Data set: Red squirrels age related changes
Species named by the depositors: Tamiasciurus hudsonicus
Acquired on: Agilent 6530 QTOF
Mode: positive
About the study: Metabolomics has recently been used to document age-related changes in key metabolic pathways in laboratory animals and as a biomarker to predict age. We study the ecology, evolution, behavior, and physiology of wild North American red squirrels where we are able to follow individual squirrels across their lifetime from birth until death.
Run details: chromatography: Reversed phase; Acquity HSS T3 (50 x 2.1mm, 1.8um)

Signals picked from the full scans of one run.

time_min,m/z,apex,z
23.44,879.744,6.1e4,-
23.46,820.771,1.1e5,1
23.47,798.781,1.3e5,1
23.50,879.746,4.2e4,-
23.50,413.351,2.4e5,1
23.50,297.326,3.8e4,1
23.50,391.362,2.5e4,1
23.53,671.744,3.1e4,1
23.53,599.611,3.1e4,1
23.55,879.986,8.0e4,1
23.55,901.980,3.3e4,1
23.55,84.953,3.0e4,-
23.55,143.964,5.4e4,-
23.55,185.001,4.7e4,-
23.55,877.970,4.4e4,1
23.60,802.815,1.7e5,1
23.60,824.805,1.7e5,1
23.60,784.796,4.2e4,1
23.60,420.858,2.9e4,2
23.61,168.994,3.7e4,-
23.61,485.468,3.4e4,1
23.63,655.658,3.4e4,1
23.66,675.546,5.0e5,1
23.66,697.528,2.4e5,1
23.66,357.250,5.3e4,2
23.70,878.977,2.6e4,-
23.71,879.743,5.7e4,1
23.71,413.268,4.8e4,1
23.71,184.986,4.3e4,-
23.71,877.730,4.3e4,1
23.71,168.983,3.7e4,1
23.71,901.731,3.3e4,1
23.71,84.960,3.1e4,-
23.73,143.959,5.1e4,-
23.73,850.596,4.9e4,1
23.73,828.613,3.3e4,1
23.76,701.561,7.9e5,1
23.76,723.544,3.2e5,1
23.76,370.257,7.2e4,2
23.76,379.243,3.3e4,2
23.79,862.627,2.5e4,1
23.80,885.613,2.9e4,-
23.83,877.971,3.7e4,1
23.83,901.980,2.7e4,1
23.86,689.563,2.5e5,1
23.86,711.544,1.4e5,1
23.86,364.258,3.1e4,2
23.89,184.986,4.4e4,-
23.89,879.743,4.0e4,1
23.89,877.728,3.9e4,1
23.89,901.730,2.7e4,1
23.90,469.367,1.8e5,1
23.90,429.374,5.1e4,1
23.90,727.576,4.4e4,1
23.91,754.542,9.8e4,1
23.91,413.268,7.7e4,1
23.91,657.509,3.4e4,1
23.91,804.557,2.8e4,1
23.92,776.526,3.4e4,1
23.95,730.731,1.8e5,1
23.95,752.721,1.0e5,1
23.97,722.744,5.4e4,1
23.97,143.964,5.4e4,-
23.97,84.953,3.1e4,-
23.97,804.770,2.5e4,1
23.98,125.987,7.6e4,-
23.98,168.994,3.9e4,-
23.99,877.970,4.9e4,1
23.99,879.985,4.5e4,1
23.99,901.980,3.1e4,1
24.00,185.001,4.6e4,-
24.05,778.537,1.0e5,1
24.06,725.559,2.5e5,1
24.06,371.265,6.6e4,2
24.07,722.547,2.9e4,2
24.09,703.577,1.7e6,1
24.12,780.556,2.2e5,1
24.13,802.538,7.3e4,1
24.15,756.557,1.6e5,1
24.15,778.539,7.0e4,1
24.17,806.573,2.2e5,1
24.17,828.555,1.0e5,1
24.17,706.545,6.9e4,1
24.17,728.526,3.0e4,-
24.19,744.557,6.4e4,1
24.19,766.539,2.7e4,1
24.21,782.573,5.6e5,1
24.21,804.555,2.2e5,1
24.21,410.763,3.9e4,2
24.24,729.595,3.2e5,1
24.24,384.273,3.0e4,2
24.25,751.575,1.1e5,1
24.26,184.985,3.7e4,1
24.26,84.960,2.4e4,-
24.27,125.986,5.7e4,-
24.27,143.959,4.1e4,-
24.27,168.983,3.0e4,1
24.29,732.557,3.7e5,1
24.29,754.538,1.9e5,1
24.29,385.755,3.9e4,2
